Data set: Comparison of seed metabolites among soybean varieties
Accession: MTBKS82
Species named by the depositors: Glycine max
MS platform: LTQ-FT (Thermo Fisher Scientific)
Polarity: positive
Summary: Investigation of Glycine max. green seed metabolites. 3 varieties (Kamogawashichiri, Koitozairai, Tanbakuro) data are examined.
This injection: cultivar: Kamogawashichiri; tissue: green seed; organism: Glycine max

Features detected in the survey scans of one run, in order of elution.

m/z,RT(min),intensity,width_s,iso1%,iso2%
1124.713,39.94,1.9e3,14,-,-
1010.504,39.94,1.8e3,16,-,-
573.488,39.94,1.6e3,103,-,-
740.552,39.94,9.7e2,82,-,-
600.413,39.98,2.0e3,26,-,-
818.517,39.98,1.5e3,93,-,-
1101.641,39.98,1.2e3,62,-,-
810.394,39.98,1.1e3,34,-,-
376.019,40.02,2.2e3,19,-,-
740.536,40.02,1.7e3,125,-,-
1140.746,40.02,1.6e3,17,-,-
856.507,40.02,1.5e3,24,-,-
369.264,40.02,1.1e3,21,-,-
714.438,40.02,8.6e2,84,-,-
1120.783,40.02,8.5e2,17,-,-
726.508,40.05,3.4e3,122,-,-
554.345,40.05,1.7e3,52,-,-
378.030,40.05,1.5e3,66,-,-
369.255,40.05,1.0e3,16,-,-
817.514,40.10,2.2e3,242,-,-
709.447,40.10,1.4e3,47,-,-
626.279,40.10,1.2e3,49,-,-
1142.662,40.10,1.2e3,37,-,-
570.827,40.10,1.0e3,24,-,-
1133.836,40.10,7.8e2,21,-,-
756.554,40.14,4.3e3,407,-,-
1118.847,40.14,1.5e3,12,-,-
872.529,40.14,1.3e3,58,-,-
763.532,40.14,1.1e3,122,-,-
1101.831,40.14,1.0e3,26,-,-
1124.772,40.14,9.5e2,34,-,-
756.516,40.14,8.6e2,28,-,-
379.039,40.18,3.4e3,171,-,-
741.517,40.18,1.3e3,26,-,-
738.400,40.18,1.0e3,56,-,-
1124.512,40.18,9.9e2,52,-,-
378.039,40.22,2.9e3,24,-,-
609.268,40.22,1.9e3,89,-,-
1132.704,40.22,1.6e3,36,-,-
249.206,40.22,1.3e3,29,-,-
1102.645,40.22,1.1e3,24,-,-
1132.791,40.25,1.4e3,132,-,-
740.478,40.25,1.0e3,39,-,-
610.260,40.34,1.2e3,198,-,-
1119.602,40.34,1.1e3,12,-,-
787.604,40.38,1.3e3,22,-,-
855.502,40.42,2.2e3,58,-,-
380.022,40.42,1.3e3,128,-,-
810.894,40.42,1.3e3,47,-,-
1124.739,40.42,1.2e3,49,-,-
709.515,40.42,1.0e3,98,-,-
379.047,40.42,7.7e2,29,-,-
541.281,40.46,2.8e3,10,-,-
711.497,40.46,1.1e3,35,-,-
1120.697,40.46,1.1e3,44,-,-
724.492,40.46,8.8e2,47,-,-
810.349,40.46,8.8e2,34,-,-
704.523,40.50,1.2e3,42,-,-
739.532,40.55,2.7e3,19,-,-
625.250,40.55,9.5e2,44,-,-
378.048,40.55,8.9e2,41,-,-
850.544,40.59,1.1e3,51,-,-
1124.509,40.59,7.7e2,15,-,-
687.496,40.63,3.1e3,125,-,-
551.352,40.63,2.4e3,103,-,-
249.206,40.63,1.6e3,25,-,-
559.342,40.63,1.1e3,35,-,-
1132.831,40.67,1.5e3,26,-,-
1119.638,40.67,1.2e3,125,-,-
117.589,40.67,8.9e2,90,-,-
1118.601,40.71,1.1e3,17,-,-
1118.550,40.71,1.1e3,26,-,-
376.019,40.75,2.1e3,28,-,-
534.345,40.75,1.8e3,11,-,-
308.001,40.75,1.1e3,21,-,-
709.500,40.75,1.1e3,134,-,-
520.366,40.79,3.8e3,31,-,-
378.016,40.79,2.4e3,171,-,-
1118.648,40.79,1.7e3,16,-,-
1124.710,40.79,1.7e3,83,-,-
499.309,40.79,1.6e3,11,-,-
1494.536,40.79,1.5e3,61,-,-
1101.825,40.79,1.4e3,19,-,-
1118.856,40.79,1.3e3,14,-,-
377.041,40.83,2.7e3,77,-,-
1204.811,40.83,1.8e3,17,-,-
534.354,40.83,1.5e3,15,-,-
871.576,40.83,1.3e3,41,-,-
293.211,40.86,2.2e3,20,-,-
1139.614,40.86,2.1e3,85,-,-
1226.798,40.86,2.0e3,15,-,-
521.304,40.86,1.9e3,18,-,-
454.279,40.86,1.4e3,17,-,-
260.677,40.86,1.2e3,15,-,-
1123.771,40.86,1.0e3,30,-,-
173.446,40.86,9.3e2,13,-,-
738.353,40.86,8.0e2,15,-,-
1228.814,40.90,2.3e3,24,-,-
520.386,40.90,2.2e3,20,33,-
1128.614,40.90,2.1e3,17,-,-
